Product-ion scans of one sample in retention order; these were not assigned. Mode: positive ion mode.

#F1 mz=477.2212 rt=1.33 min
- Top [> 60 %]: 217.0972,144.0796
- High [25–60 %]: 229.1543
- Mid [5–25 %]: 249.0911,230.1530,218.0993,214.0520,197.1287,168.0644,157.0967,151.0611,145.0825
- Low [≤ 5 %]: 475.2178,261.1469,261.1240,195.0820,186.1234,150.0532,143.0738,139.0853,132.0809,129.1021,124.0366,120.0802,113.0725,110.0717,96.0803,84.0810

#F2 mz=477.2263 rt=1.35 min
- Top [> 60 %]: 217.0959,144.0803
- High [25–60 %]: 229.1547
- Mid [5–25 %]: 261.1239,250.0895,249.0893,230.1579,218.1016,214.0527,168.0677,157.0981,150.0531,145.0839
- Low [≤ 5 %]: 474.2654,358.1786,283.1060,250.1173,219.1025,210.1221,197.1245,151.0635,143.0740,132.0779,130.0650,129.1008,110.0713,101.0709,86.0966

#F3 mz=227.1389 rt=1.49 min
- Top [> 60 %]: 227.1374
- Mid [5–25 %]: 199.1445,185.1103,181.1305,181.0594,165.0701,156.0708,153.1390,147.0945,143.1169,133.0706,129.1036,106.0514,94.0017,86.0979,84.0808
- Low [≤ 5 %]: 209.9264,209.1287,170.0699,168.0794,162.1019,154.1375,130.0668,120.0894,111.0722,86.0693,85.0479,85.0272

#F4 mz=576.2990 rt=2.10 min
- Top [> 60 %]: 576.2946,314.1706
- High [25–60 %]: 428.2135,419.7192,331.1620,266.1259,245.1286,217.1249,120.0792
- Mid [5–25 %]: 573.3169,470.2381,468.2467,429.2180,420.2200,405.7224,363.1762,315.1751,235.1183,232.1169,230.1145,226.1195,217.0816,216.0968,207.1215,198.1225,155.0914,110.0701,84.0424

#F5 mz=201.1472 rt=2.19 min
- Top [> 60 %]: 86.0951
- Mid [5–25 %]: 185.1050,175.1184,175.0944,166.1234,157.1114,145.0842,141.0870,132.0998,87.0997
- Low [≤ 5 %]: 201.1476,193.1307,183.0102,182.0824,167.1552,155.1173,147.1101,139.1231,137.1070,115.0832,113.0726,112.0830,98.0594,84.0779,80.0527

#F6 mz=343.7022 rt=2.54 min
- Top [> 60 %]: 229.1538
- High [25–60 %]: 140.1442
- Mid [5–25 %]: 311.1886,253.0913,251.1482,243.1673,230.1566,228.1356,225.1606,225.0980,214.1315,211.1439,207.0887,197.1646,186.1344,183.1499,168.0820,163.0911,142.0983,132.0997,127.0866,116.0691,112.0862,110.0700,87.0976,86.0979,84.0417
- Low [≤ 5 %]: 146.0793

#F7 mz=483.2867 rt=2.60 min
- Top [> 60 %]: 215.1386
- Mid [5–25 %]: 417.7368,316.1857,308.1964,216.1422,211.1434,183.1484,126.0542,86.0963
- Low [≤ 5 %]: 440.2538,426.2725,421.2816,418.2420,409.2453,391.2353,367.2152,316.6906,312.1967,309.1973,294.1799,230.1139,195.1119,169.1330,167.1171,120.0786,101.0699,98.0595,84.0439

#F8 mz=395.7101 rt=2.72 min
- Top [> 60 %]: 229.1543,136.0749
- High [25–60 %]: 261.1225,245.1269,233.1278,217.1321,155.0815,120.0796,86.0954
- Mid [5–25 %]: 390.1795,383.2277,319.1502,318.1461,302.1506,290.1478,286.1739,253.1264,239.1287,230.1563,218.1388,183.1498,147.0438,137.0784,132.1012,127.0865,121.0837,119.0485,91.0529

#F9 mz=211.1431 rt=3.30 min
- Top [> 60 %]: 211.1410
- Mid [5–25 %]: 204.9024,183.1517,154.0728,98.0567,83.9727
- Low [≤ 5 %]: 194.1234,193.0612,169.0730,165.0625,156.9590,154.0911,140.1448,138.1209,131.9266,125.9820,125.0660,114.0929

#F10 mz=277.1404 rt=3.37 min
- Top [> 60 %]: 277.1400,275.2746
- Mid [5–25 %]: 275.2336,257.2628,246.0756,230.9750,129.0764,109.0288,102.0895,86.0904
- Low [≤ 5 %]: 275.1980,244.1402,231.2475,215.1521,201.0806,195.1190,193.9784,151.0440,150.9711,148.0505

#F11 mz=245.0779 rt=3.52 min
- Top [> 60 %]: 245.0786
- Mid [5–25 %]: 205.1253,195.1093,169.0589,166.0183,154.0747,137.1376,120.0792,97.0272
- Low [≤ 5 %]: 243.0715,223.0193,218.1368,217.1343,193.0843,162.1030,153.9969,136.0741,130.9988,124.0887,121.0785,112.9933,110.0780,98.0593,86.0955,85.0667

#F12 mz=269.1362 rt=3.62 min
- Top [> 60 %]: 269.1369
- Mid [5–25 %]: 227.1035,225.1599,222.0496,203.0622,176.1098,166.8625,142.9554,86.1013,84.9589
- Low [≤ 5 %]: 137.0387

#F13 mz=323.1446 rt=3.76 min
- Top [> 60 %]: 323.1454
- Mid [5–25 %]: 321.2405,321.1998,321.1665,317.1003,303.2337,299.0876,298.8901,289.1567,267.1035,251.1185,211.0991,207.0701,157.0032,85.1043,84.9604,82.0602

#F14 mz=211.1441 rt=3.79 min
- Top [> 60 %]: 211.1407
- High [25–60 %]: 138.1317
- Mid [5–25 %]: 186.9701,166.1198,166.0135,151.0362,127.0755,117.0716,114.0901,113.0439,98.0612,84.9538
- Low [≤ 5 %]: 183.1560

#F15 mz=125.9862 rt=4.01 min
- Top [> 60 %]: 84.9585
- Mid [5–25 %]: 102.9692,86.9534,80.0512

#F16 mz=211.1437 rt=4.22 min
- Top [> 60 %]: 211.1456
- Mid [5–25 %]: 195.1445,189.0440,185.0723,171.0897,168.0990,166.0080,164.1328,154.0775,138.1240,127.0822,126.0564,123.1117,114.0908,98.0593,86.0945,84.9589
- Low [≤ 5 %]: 186.9254,183.1414,111.1147,83.0182

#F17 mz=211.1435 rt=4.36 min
- Top [> 60 %]: 211.1453
- Mid [5–25 %]: 185.1760,166.1213,159.0663,154.0758,149.0166,138.1250,127.0850,123.1116,98.0580,96.0789
- Low [≤ 5 %]: 172.0349,131.9346,114.0902

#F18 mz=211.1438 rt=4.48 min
- Top [> 60 %]: 211.1412
- Mid [5–25 %]: 206.0579,200.1199,168.1292,155.1541,154.0556,146.0207,143.9957,111.0738,86.0993,84.9591

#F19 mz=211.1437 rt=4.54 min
- Top [> 60 %]: 211.1454
- Mid [5–25 %]: 199.0959,185.1060,183.1401,157.0968,155.0742,143.9977,140.1459,114.0877,110.0589,98.0590,86.0950,81.0334

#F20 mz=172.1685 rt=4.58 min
- Top [> 60 %]: 172.1709
- Mid [5–25 %]: 167.9525,160.0674,156.9739,152.9237,144.1211,130.9609,118.0610,115.9974,97.0916,84.0771

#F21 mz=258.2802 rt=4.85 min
- Top [> 60 %]: 258.2823
- Mid [5–25 %]: 235.1038,218.9672,207.9640,200.9685,195.8701,191.0436,167.9788,151.9785,144.9677,136.9397,128.9872,99.1178
- Low [≤ 5 %]: 191.9532

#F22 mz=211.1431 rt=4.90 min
- Top [> 60 %]: 211.1455
- High [25–60 %]: 86.0970,84.9582
- Mid [5–25 %]: 203.0254,195.0552,183.1433,167.0327,156.0774,154.0707,152.9515,150.0929,142.0165,139.0420,138.1262,138.0645,136.9905,114.0925,98.0614

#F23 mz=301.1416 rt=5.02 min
- Top [> 60 %]: 301.1387
- Mid [5–25 %]: 299.3447,297.0763,283.2527,283.0605,281.0635,271.0419,259.2812,258.2877,254.1469,242.0870,203.8575,195.1415,155.0597,143.0971,142.0782,109.0982,86.0972
- Low [≤ 5 %]: 299.0623,282.2749,281.2435,274.8482,250.9453,245.0736,202.8522

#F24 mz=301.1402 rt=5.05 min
- Top [> 60 %]: 283.1350,282.9802,277.1078,271.9430,270.9635,267.0148,265.0766,258.2834,254.1080,248.9865,231.0169,194.9043,192.0804,170.9891,99.9840
- High [25–60 %]: 299.1393,265.1207,265.0217,258.1306,252.8541,249.0402,245.0869,231.1338,205.0403,153.1060,149.0814,113.0290,80.9467

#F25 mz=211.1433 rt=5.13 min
- Top [> 60 %]: 211.1453
- Mid [5–25 %]: 207.0267,183.1480,142.0619,134.9352,114.0904,86.0961,84.0204

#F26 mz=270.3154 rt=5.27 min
- Top [> 60 %]: 270.3171
- Mid [5–25 %]: 258.9768,246.9621,244.9061,235.0712,228.2273,224.1718,211.1377,194.1564,162.9403,159.9433,155.0088,153.1237,144.0820,131.0633,85.0986

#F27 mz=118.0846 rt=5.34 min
- Top [> 60 %]: 118.0871
- Mid [5–25 %]: 108.0106,76.0218

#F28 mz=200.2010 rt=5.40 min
- Top [> 60 %]: 200.2028
- Mid [5–25 %]: 176.0649,171.1258,155.1173,140.9561,139.0102,136.9590,88.0748,84.0798,81.0593
- Low [≤ 5 %]: 119.0842,98.1023,76.9253

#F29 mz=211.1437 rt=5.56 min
- Top [> 60 %]: 211.1397
- Mid [5–25 %]: 195.0682,194.1046,166.0744,159.9793,155.1542,144.9776,138.1261,119.0001,114.0903,98.0596,97.0630,97.0260,92.9405,84.9564
- Low [≤ 5 %]: 172.8941

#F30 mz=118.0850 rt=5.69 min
- Top [> 60 %]: 118.0854
- Mid [5–25 %]: 98.9754,97.0134,94.9422,76.9329

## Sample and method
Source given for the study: Homo sapiens
Instrument: maXis
Strain: Lactobacillus rhamnosus LMS2-1
Material: culture supernatant
Medium: reinforced clostridial medium
Method: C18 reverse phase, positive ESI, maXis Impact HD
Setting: aerobic
Extract: SPE, 100% methanol elution
Project: HMP cultures full set
